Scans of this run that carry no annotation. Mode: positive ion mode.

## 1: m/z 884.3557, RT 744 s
top: m/z 884.362
high: m/z 117.091 161.116 375.235 447.294 491.325 535.345 549.362 563.376 584.380 621.416 651.423 665.441 710.473 723.485 767.519 811.543 848.581 848.818 849.075 849.323 882.345
mid: m/z 103.076 357.226 389.255 475.304 562.369 569.379 593.387 607.401 613.398 652.428 695.449 709.467 825.550 869.576

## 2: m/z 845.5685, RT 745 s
top: m/z 117.092 175.134 447.293 477.305 505.332 563.376 607.401 651.429 665.443 679.459 709.469 767.513 781.527 812.544 845.564
high: m/z 115.077 173.119 389.251 433.274 453.295 475.308 491.317 540.356 593.384 608.407 613.406 621.417 666.445 723.490 737.505 753.496 768.515 825.555 840.569 842.586 843.574

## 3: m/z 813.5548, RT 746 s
top: m/z 811.060 812.049
high: m/z 810.810 811.311 811.562 813.559
mid: m/z 117.090 157.104 219.157 233.175 433.278 447.295 482.817 491.320 505.335 540.352 549.360 563.376 593.392 598.400 607.402 608.401 621.420 622.413 651.432 665.448 666.443 679.454 723.489 781.526 797.538 809.306 809.809 810.074 811.814 811.928

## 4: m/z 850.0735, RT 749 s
top: m/z 848.573
high: m/z 847.333 847.586 847.838 848.083 848.333
mid: m/z 115.075 117.090 175.132 433.272 447.292 453.294 505.337 511.332 549.358 591.390 593.387 607.402 651.427 665.447 666.449 679.459 709.470 723.486 724.486 767.510 781.529 812.550 812.803 825.550 839.573 846.349 846.591 846.848 848.240 850.069

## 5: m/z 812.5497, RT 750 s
top: m/z 812.551
mid: m/z 115.075 117.091 161.117 175.134 233.174 389.250 447.292 491.320 505.332 533.344 549.365 563.381 569.373 591.888 607.407 620.403 621.418 651.426 665.445 666.447 679.458 709.472 723.486 724.485 767.512 781.530 798.034 798.285 808.797 809.040 809.551 809.815 810.075 810.324 810.806

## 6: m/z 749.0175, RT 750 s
top: m/z 175.135 186.123 389.250 505.331 563.374 607.401 621.414 723.486 737.502 746.503 747.506 749.013
high: m/z 115.076 117.091 157.121 215.144 231.156 299.183 433.279 438.288 447.298 453.289 482.317 488.324 489.321 491.316 506.338 518.339 549.360 576.394 619.398 665.446 679.464 735.751 745.498 747.011

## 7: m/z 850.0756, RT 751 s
top: m/z 848.574
high: m/z 847.331 847.587 847.835 848.087 848.339
mid: m/z 173.116 175.131 219.158 482.320 491.317 505.334 533.342 549.363 563.376 593.386 621.418 649.422 651.424 665.442 666.450 709.470 723.489 737.497 767.511 781.525 812.289 812.552 812.808 834.316 839.568 846.343 846.590 846.838 847.094 850.078

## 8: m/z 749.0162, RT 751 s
top: m/z 117.092 186.124 447.294 563.375 621.415 665.440 679.459 723.493 733.498 737.497 747.001 749.013
high: m/z 97.063 157.104 161.115 175.132 301.204 409.280 491.315 505.332 518.344 518.850 545.354 549.359 554.361 597.391 622.430 633.915 655.429 713.070 733.681 735.500 738.498 745.010 746.747 747.252

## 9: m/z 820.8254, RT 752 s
top: m/z 117.090 563.373 620.408 665.446 679.458 709.466 723.486 820.825
high: m/z 115.074 161.116 233.174 273.185 389.250 433.279 447.291 482.312 491.315 505.333 511.330 540.346 549.358 591.389 593.385 606.395 607.402 651.426 677.455 680.457 753.500 786.534 787.540 801.534 816.820 817.055 818.304

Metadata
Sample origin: Cyanobacteria
Mass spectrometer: maXis
Study: Cyanobacteria Plate 32 33 34
